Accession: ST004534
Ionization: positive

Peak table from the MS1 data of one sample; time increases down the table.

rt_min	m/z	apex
0.11	332.197	1.6e4
0.13	314.369	1.3e4
0.24	392.191	1.4e4
0.25	382.403	1.3e4
0.27	359.146	1.6e4
0.27	365.218	1.6e4
0.28	357.190	1.6e4
0.28	354.213	1.6e4
0.28	365.206	1.5e4
0.28	387.403	1.5e4
0.29	352.393	1.2e4
0.30	389.361	1.6e4
0.31	387.362	1.4e4
0.31	386.205	1.3e4
0.31	352.185	1.2e4
0.33	391.194	1.6e4
0.33	350.231	1.5e4
0.33	390.969	1.4e4
0.33	363.226	1.4e4
0.33	353.015	1.1e4
0.34	394.232	1.5e4
0.38	422.288	1.3e4
0.38	412.094	8.9e3
0.38	438.216	8.2e3
0.38	414.373	8.0e3
0.40	436.159	1.5e4
0.40	415.254	1.1e4
0.40	407.277	1.0e4
0.40	428.335	9.8e3
0.40	405.333	8.5e3
0.40	425.397	7.7e3
0.40	430.888	6.7e3
0.41	401.287	1.6e4
0.41	405.226	1.5e4
0.41	405.262	1.0e4
0.41	435.198	9.3e3
0.41	405.283	7.8e3
0.41	414.306	7.7e3
0.42	409.231	1.3e4
0.42	420.318	1.2e4
0.42	407.188	1.1e4
0.42	447.384	9.0e3
0.42	415.302	9.0e3
0.42	445.260	8.5e3
0.42	413.338	5.3e3
0.43	447.848	1.1e4
0.43	440.359	1.1e4
0.43	448.297	1.0e4
0.43	435.347	9.3e3
0.43	427.283	8.9e3
0.43	437.341	8.9e3
0.43	429.210	8.7e3
0.43	441.371	8.5e3
0.43	444.337	8.1e3
0.43	413.215	8.0e3
0.43	407.352	7.8e3
0.43	420.347	7.5e3
0.43	416.147	7.0e3
0.43	419.349	6.6e3
0.43	416.347	5.8e3
0.44	449.271	1.2e4
0.44	423.163	1.0e4
0.44	403.396	8.0e3
0.44	431.296	7.3e3
0.46	415.254	1.5e4
0.46	417.857	1.2e4
0.46	416.274	1.1e4
0.46	407.168	9.0e3
0.46	425.446	8.2e3
0.46	414.127	7.6e3
0.47	449.410	1.6e4
0.47	417.372	1.5e4
0.47	420.280	1.5e4
0.47	402.374	1.4e4
0.47	425.290	1.4e4
0.47	446.371	1.3e4
0.47	431.273	1.1e4
0.47	433.241	1.1e4
0.47	445.312	1.0e4
0.47	407.316	8.9e3
0.47	404.205	8.1e3
0.47	445.340	8.0e3
0.47	426.986	6.5e3
0.47	400.182	6.2e3
0.48	442.192	1.6e4
0.48	400.415	1.4e4
0.48	423.345	1.3e4
0.48	447.258	1.2e4
0.48	403.264	1.2e4
0.48	414.430	1.1e4
0.48	403.138	9.3e3
0.48	408.272	6.9e3
0.49	443.279	1.5e4
0.49	411.362	1.4e4
0.49	431.247	1.3e4
0.49	404.992	1.2e4
0.49	412.427	1.1e4
0.49	415.359	1.1e4
0.49	410.166	1.1e4
0.49	433.220	1.0e4
0.49	449.346	1.0e4
0.49	410.472	9.8e3
0.49	437.174	9.1e3
0.49	405.392	8.6e3
0.49	408.245	8.6e3
0.49	436.372	8.6e3
0.49	444.368	8.5e3
0.49	423.216	8.1e3
0.49	441.246	7.0e3
0.49	436.340	6.8e3
0.49	415.180	6.2e3
0.50	431.232	1.5e4
0.50	404.327	1.4e4
0.50	422.225	1.3e4
0.50	419.374	1.1e4
0.50	417.283	1.1e4
0.50	406.377	9.7e3
0.50	412.325	9.1e3
0.50	414.308	8.8e3
0.50	446.261	8.4e3
0.56	479.481	1.1e4
0.56	490.341	1.1e4
0.57	485.325	9.7e3
0.57	451.428	9.2e3
0.59	471.420	1.5e4
0.59	461.403	1.4e4
0.59	464.923	1.3e4
0.59	487.210	1.2e4
0.59	466.353	1.2e4
0.59	467.187	9.8e3
0.59	462.235	8.6e3
0.60	466.252	1.7e4
0.60	464.431	1.3e4
0.60	477.283	1.1e4
0.60	494.246	1.1e4
0.61	459.378	1.2e4
0.61	481.553	1.1e4
0.61	455.421	1.0e4
0.62	498.364	1.7e4
0.62	489.055	1.5e4
0.62	456.318	1.4e4
0.62	467.206	1.4e4
0.62	499.338	1.2e4
0.62	495.219	1.2e4
0.62	487.278	9.5e3
0.63	476.326	1.5e4
0.63	479.225	1.3e4
0.63	455.207	1.3e4
0.63	472.348	1.2e4
0.63	487.380	9.6e3
0.65	462.309	1.6e4
0.65	453.299	1.6e4
0.65	482.265	1.5e4
0.65	480.317	1.4e4
0.65	461.208	1.4e4
0.65	483.219	1.2e4
0.66	450.412	1.3e4
0.66	495.899	1.2e4
0.66	465.317	1.2e4
0.66	451.194	1.0e4
0.67	464.924	1.6e4
0.67	452.482	1.5e4
0.68	484.436	1.6e4
0.68	458.292	1.6e4
0.68	458.141	1.6e4
0.68	492.323	1.4e4
0.68	466.270	1.3e4
0.68	468.196	1.0e4
0.68	471.018	8.8e3
2.48	1001.324	1.6e4
2.51	1009.142	1.4e4
2.68	1065.607	1.5e4
2.79	1134.978	1.7e4
2.81	1106.963	1.7e4
